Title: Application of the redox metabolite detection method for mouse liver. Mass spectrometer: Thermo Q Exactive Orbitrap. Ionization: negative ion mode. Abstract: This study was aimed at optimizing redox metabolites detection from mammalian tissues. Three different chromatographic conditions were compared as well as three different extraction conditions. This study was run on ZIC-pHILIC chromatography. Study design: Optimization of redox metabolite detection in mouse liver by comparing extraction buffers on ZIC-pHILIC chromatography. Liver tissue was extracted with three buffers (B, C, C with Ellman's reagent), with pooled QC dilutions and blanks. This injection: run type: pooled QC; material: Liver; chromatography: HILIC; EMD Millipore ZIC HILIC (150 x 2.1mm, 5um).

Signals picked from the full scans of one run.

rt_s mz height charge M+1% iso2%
328 598.975 9.1e4 - - -
328 661.122 9.0e4 - - -
328 494.891 6.7e4 - - -
328 398.957 5.2e4 - - -
328 261.980 5.0e4 - - -
328 689.155 3.2e4 - - -
328 582.018 3.1e4 - - -
328 418.943 3.0e4 - - -
328 812.924 1.3e5 - - -
328 321.985 6.5e4 - - -
328 428.933 5.9e4 - - -
328 167.005 5.7e4 - - -
328 372.957 4.7e4 - - -
328 98.743 4.6e4 - - -
328 457.943 4.1e4 - - -
328 232.974 4.0e4 - - -
328 156.943 3.0e4 - - -
328 223.134 2.8e4 - - -
328 149.010 2.8e4 - - -
328 199.098 2.8e4 - - -
329 131.091 2.7e5 - - -
329 89.028 2.2e5 - - -
329 194.046 6.8e4 - - -
329 196.011 4.3e4 - - -
329 89.034 3.5e4 - - -
329 149.995 3.2e4 - - -
331 114.936 6.2e4 - - -
331 204.913 5.8e4 - - -
331 194.906 5.6e4 - - -
331 244.985 3.1e4 - - -
331 93.001 3.1e4 - - -
331 125.024 2.9e4 - - -
333 123.999 1.3e5 - - -
333 150.002 8.3e4 - - -
333 386.973 7.3e4 - - -
333 206.950 4.7e4 - - -
333 162.960 4.4e4 - - -
333 231.014 3.2e4 - - -
334 137.105 1.6e5 - - -
336 260.993 2.3e5 1 17 -
336 812.923 2.1e5 - - -
336 276.987 1.4e5 - - -
336 531.943 1.1e5 - - -
336 155.001 1.1e5 - - -
336 321.001 8.4e4 - - -
336 321.985 7.7e4 - - -
336 165.997 7.7e4 - - -
336 661.122 7.5e4 - - -
336 398.956 6.9e4 - - -
336 260.981 6.7e4 - - -
336 494.890 6.4e4 1 26 -
336 98.743 6.3e4 - - -
336 834.905 5.6e4 - - -
336 230.990 5.4e4 - - -
336 120.999 5.2e4 - - -
336 583.016 4.5e4 - - -
336 257.996 3.9e4 - - -
336 586.993 3.9e4 - - -
336 227.005 3.2e4 - - -
336 351.978 2.8e4 - - -
336 236.096 2.8e4 - - -
337 253.093 6.3e4 - - -
337 365.995 3.8e5 - - -
337 366.987 2.0e5 1 17 -
337 135.031 1.3e5 - - -
337 241.020 8.0e4 - - -
337 123.009 3.2e4 - - -
337 298.914 3.1e4 - - -
339 230.010 1.9e5 - - -
339 146.966 1.2e5 - - -
339 152.002 7.4e4 - - -
339 204.971 3.0e4 - - -
340 366.997 4.1e4 - - -
342 233.030 8.8e4 - - -
342 298.943 4.8e4 - - -
342 222.982 4.7e4 - - -
342 145.014 3.3e4 - - -
342 289.038 2.9e4 - - -
343 426.937 3.9e5 1 17 13
343 531.943 8.5e4 - - -
343 276.988 7.4e4 - - -
343 661.122 4.2e4 - - -
343 398.956 3.6e4 - - -
343 494.890 3.2e4 - - -
343 178.992 2.3e5 - - -
343 260.993 1.9e5 1 11 -
343 148.994 1.6e5 - - -
343 812.924 1.2e5 - - -
343 177.041 8.6e4 - - -
343 185.009 7.5e4 - - -
343 120.999 6.2e4 - - -
343 197.031 5.4e4 - - -
343 155.001 5.4e4 - - -
343 231.982 4.8e4 - - -
343 98.743 4.7e4 - - -
343 372.957 4.0e4 - - -
343 261.980 4.0e4 - - -
343 152.035 3.6e4 - - -
343 321.985 3.5e4 - - -
343 142.998 2.8e4 - - -
